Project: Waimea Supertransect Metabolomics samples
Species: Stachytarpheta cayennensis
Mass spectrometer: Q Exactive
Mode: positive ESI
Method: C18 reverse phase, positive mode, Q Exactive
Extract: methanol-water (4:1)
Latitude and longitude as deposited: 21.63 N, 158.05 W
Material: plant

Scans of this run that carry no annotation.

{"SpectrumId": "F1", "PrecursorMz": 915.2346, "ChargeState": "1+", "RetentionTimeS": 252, "peaks": {"544.432": 2,"483.088": 100,"455.132": 29,"452.708": 2,"437.121": 35,"423.106": 9,"415.136": 2,"405.095": 12,"377.102": 5,"373.069": 7,"285.074": 5,"247.058": 2,"231.062": 12,"231.028": 2,"229.069": 2,"229.047": 35,"221.006": 3,"199.037": 3,"198.029": 8,"197.022": 8,"191.071": 3}}

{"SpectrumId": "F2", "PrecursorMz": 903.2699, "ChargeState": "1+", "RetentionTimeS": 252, "peaks": {"471.117": 51,"457.137": 7,"456.135": 8,"455.190": 7,"455.131": 99,"453.092": 34,"438.126": 6,"437.121": 92,"423.105": 23,"421.066": 10,"409.125": 10,"405.093": 27,"391.046": 5,"377.099": 12,"373.068": 19,"309.737": 5,"263.052": 25,"247.057": 8,"245.022": 12,"233.042": 11,"231.063": 46,"230.052": 11,"229.047": 100,"199.037": 23,"198.028": 20,"197.021": 17,"191.070": 11,"189.055": 6}}

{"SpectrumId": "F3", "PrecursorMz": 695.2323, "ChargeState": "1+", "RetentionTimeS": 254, "peaks": {"571.717": 2,"455.131": 78,"437.181": 4,"437.121": 85,"423.105": 23,"419.111": 4,"409.126": 7,"405.094": 35,"377.099": 16,"373.068": 21,"345.074": 6,"267.799": 2,"247.058": 6,"231.063": 33,"230.055": 5,"229.047": 100,"202.060": 3,"199.036": 16,"198.028": 18,"197.021": 16,"191.070": 3,"109.975": 2}}

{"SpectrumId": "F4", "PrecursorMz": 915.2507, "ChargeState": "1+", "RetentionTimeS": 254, "peaks": {"607.922": 4,"483.136": 13,"483.090": 27,"455.131": 72,"451.102": 8,"439.134": 4,"437.121": 74,"423.106": 11,"409.125": 5,"405.095": 28,"377.101": 8,"373.069": 14,"332.790": 3,"319.025": 4,"231.062": 23,"229.068": 7,"229.047": 100,"199.037": 10,"198.029": 17,"197.021": 14,"191.071": 6,"91.953": 4}}

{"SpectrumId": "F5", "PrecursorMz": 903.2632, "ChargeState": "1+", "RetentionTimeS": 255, "peaks": {"471.121": 85,"457.137": 9,"456.137": 7,"455.131": 81,"453.094": 38,"439.096": 10,"438.125": 7,"437.120": 84,"423.105": 11,"421.067": 14,"411.108": 18,"409.123": 7,"407.076": 5,"406.099": 5,"405.093": 28,"393.065": 11,"377.101": 10,"373.068": 19,"263.053": 16,"245.020": 21,"231.063": 43,"230.052": 10,"229.047": 100,"202.060": 6,"199.037": 21,"198.028": 16,"197.021": 19,"191.070": 11}}

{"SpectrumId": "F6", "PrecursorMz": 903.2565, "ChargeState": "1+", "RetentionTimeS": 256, "peaks": {"763.548": 4,"471.109": 50,"456.133": 11,"455.131": 64,"453.094": 40,"438.124": 15,"437.121": 77,"423.105": 13,"421.065": 16,"411.105": 12,"409.125": 5,"405.094": 30,"393.066": 11,"389.043": 5,"377.100": 10,"373.066": 17,"263.053": 11,"247.037": 5,"245.020": 20,"231.063": 44,"230.051": 16,"229.047": 100,"229.025": 6,"199.037": 20,"198.029": 15,"197.021": 16,"191.070": 6,"189.055": 5}}

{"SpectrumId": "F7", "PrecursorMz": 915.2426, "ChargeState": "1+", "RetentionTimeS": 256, "peaks": {"783.804": 4,"483.128": 15,"483.085": 11,"455.131": 62,"439.135": 6,"437.120": 71,"423.102": 18,"409.126": 4,"405.093": 30,"377.100": 8,"373.069": 18,"345.073": 8,"328.661": 3,"311.936": 3,"267.213": 4,"231.063": 28,"230.054": 5,"229.047": 100,"199.037": 12,"198.029": 16,"197.021": 23,"191.071": 7,"189.056": 3,"92.965": 3,"83.050": 3}}

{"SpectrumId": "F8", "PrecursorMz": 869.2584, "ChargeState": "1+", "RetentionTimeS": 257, "peaks": {"455.131": 64,"437.121": 92,"423.105": 14,"419.110": 3,"409.127": 6,"405.094": 35,"381.130": 2,"377.099": 9,"373.068": 20,"345.073": 3,"276.075": 2,"247.057": 3,"231.063": 21,"230.054": 3,"229.047": 100,"202.060": 2,"199.036": 9,"198.029": 14,"197.021": 20,"191.070": 2}}

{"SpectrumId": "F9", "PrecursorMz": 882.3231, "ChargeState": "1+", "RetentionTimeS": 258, "peaks": {"415.138": 72,"397.128": 100,"365.102": 21,"229.047": 2,"207.065": 7,"191.070": 81,"190.062": 4,"189.055": 17,"175.039": 3,"159.044": 10}}

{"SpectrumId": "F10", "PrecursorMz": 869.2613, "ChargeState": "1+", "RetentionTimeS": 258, "peaks": {"455.131": 69,"437.120": 95,"423.105": 13,"419.111": 2,"409.126": 3,"405.094": 57,"377.098": 8,"373.068": 31,"345.074": 3,"247.057": 3,"231.063": 19,"230.055": 2,"229.047": 100,"202.060": 2,"199.036": 10,"198.029": 12,"197.021": 22}}

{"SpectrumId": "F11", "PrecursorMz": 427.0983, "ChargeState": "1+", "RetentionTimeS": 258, "peaks": {"409.130": 3,"395.072": 4,"377.062": 5,"351.122": 3,"351.085": 4,"335.090": 2,"335.054": 3,"323.092": 5,"319.096": 3,"317.044": 3,"263.070": 3,"251.106": 3,"221.081": 67,"221.046": 22,"207.065": 17,"207.029": 26,"205.050": 3,"203.068": 8,"193.086": 7,"193.049": 8,"189.055": 18,"189.018": 17,"175.039": 4,"161.060": 100,"161.023": 13,"133.065": 19,"133.028": 2,"105.070": 7}}

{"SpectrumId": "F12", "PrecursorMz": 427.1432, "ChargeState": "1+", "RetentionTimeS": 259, "peaks": {"351.122": 4,"251.106": 3,"221.081": 80,"221.045": 4,"217.049": 3,"207.065": 13,"207.029": 4,"203.068": 3,"193.086": 9,"193.050": 3,"189.055": 16,"189.019": 3,"161.060": 100,"161.024": 3,"133.065": 16,"105.070": 7}}
